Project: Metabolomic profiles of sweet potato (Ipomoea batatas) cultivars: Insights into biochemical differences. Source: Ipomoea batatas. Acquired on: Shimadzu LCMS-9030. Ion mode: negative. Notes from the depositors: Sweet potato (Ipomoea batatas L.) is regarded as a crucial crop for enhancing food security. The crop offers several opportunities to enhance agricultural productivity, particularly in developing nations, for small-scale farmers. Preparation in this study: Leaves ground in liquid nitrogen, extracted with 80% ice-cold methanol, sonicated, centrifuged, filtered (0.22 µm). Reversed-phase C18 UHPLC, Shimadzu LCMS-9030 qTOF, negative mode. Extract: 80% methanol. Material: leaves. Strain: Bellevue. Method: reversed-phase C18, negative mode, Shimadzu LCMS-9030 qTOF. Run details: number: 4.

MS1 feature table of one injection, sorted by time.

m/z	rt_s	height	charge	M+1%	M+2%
279.233	417	8.6e2	-	-	-
613.301	417	1.1e3	-	-	-
556.301	417	8.8e2	-	-	-
573.293	417	9.5e2	-	-	-
579.878	417	2.5e3	-	-	-
515.324	417	2.2e3	-	-	-
577.993	417	1.9e3	-	-	-
575.255	417	9.8e2	-	-	-
552.304	418	2.5e3	-	-	-
577.848	418	1.6e3	-	-	-
593.396	418	1.2e3	-	-	-
732.208	418	9.0e2	-	-	-
577.724	418	1.5e3	-	-	-
621.245	418	1.0e3	-	-	-
474.383	418	1.5e3	-	-	-
576.925	418	8.1e2	-	-	-
579.840	419	1.8e3	-	-	-
279.164	419	1.5e3	-	-	-
553.303	419	1.3e3	-	-	-
714.248	419	1.2e3	-	-	-
577.525	419	2.4e3	-	-	-
577.833	419	2.9e3	-	-	-
577.551	419	2.2e3	-	-	-
594.440	420	8.3e2	-	-	-
621.241	420	9.0e2	-	-	-
542.251	420	2.2e3	-	-	-
693.199	420	1.5e3	-	-	-
594.385	420	8.5e2	-	-	-
577.885	421	1.5e3	-	-	-
577.513	421	1.4e3	-	-	-
384.277	421	1.4e3	-	-	-
579.875	421	1.2e3	-	-	-
594.418	421	1.2e3	-	-	-
577.937	421	1.0e3	-	-	-
661.263	421	3.2e3	-	-	-
578.060	422	1.4e3	-	-	-
733.199	422	9.9e2	-	-	-
578.046	422	9.3e2	-	-	-
295.228	422	8.5e2	-	-	-
811.347	422	1.3e3	-	-	-
679.393	422	1.2e3	-	-	-
578.149	422	2.1e3	-	-	-
863.389	422	9.1e2	-	-	-
577.786	422	2.0e3	3	147	-
593.393	422	1.1e3	-	-	-
596.283	422	1.0e3	-	-	-
578.235	422	1.0e3	-	-	-
578.849	422	9.8e2	-	-	-
579.411	423	2.5e3	-	-	-
662.265	423	1.2e3	-	-	-
579.914	423	8.6e2	-	-	-
594.396	423	8.2e2	-	-	-
797.328	423	8.3e2	-	-	-
577.838	423	1.6e3	-	-	-
593.441	423	1.4e3	-	-	-
593.163	423	1.2e3	-	-	-
578.067	423	1.1e3	-	-	-
555.273	424	1.5e3	-	-	-
577.573	424	1.3e3	-	-	-
499.209	424	1.6e3	1	35	-
577.430	424	2.9e3	1	58	-
499.269	424	2.8e3	1	25	-
566.338	424	2.2e3	-	-	-
511.209	424	1.3e3	-	-	-
715.370	424	1.3e3	-	-	-
577.131	425	3.2e3	-	-	-
650.278	425	1.5e3	-	-	-
593.428	425	1.6e3	-	-	-
531.318	425	3.0e3	1	35	-
636.263	425	2.3e3	1	53	-
506.307	425	1.7e3	-	-	-
760.532	425	8.6e2	-	-	-
764.529	425	2.1e3	-	-	-
762.531	425	1.6e3	-	-	-
995.546	426	2.7e3	1	49	-
556.300	426	9.4e2	-	-	-
531.147	426	8.2e2	-	-	-
632.320	426	2.1e3	1	32	-
701.356	426	1.0e3	-	-	-
985.516	426	1.4e3	1	72	57
519.274	426	2.0e3	-	-	-
578.416	426	1.6e3	-	-	-
593.411	426	2.1e3	-	-	-
577.143	426	1.6e3	1	51	-
766.527	426	1.5e3	-	-	-
616.303	426	1.0e3	-	-	-
721.367	426	1.0e3	-	-	-
554.304	427	2.4e3	1	34	-
768.525	427	8.4e2	-	-	-
419.221	428	2.5e3	1	34	-
577.396	428	9.9e2	-	-	-
527.301	428	1.5e3	-	-	-
621.238	429	2.3e3	1	44	-
515.200	430	8.6e2	-	-	-
522.275	430	1.2e3	-	-	-
443.358	430	8.3e2	-	-	-
907.459	430	8.2e2	-	-	-
555.310	430	9.1e2	-	-	-
540.333	430	8.2e2	-	-	-
553.317	431	8.9e2	-	-	-
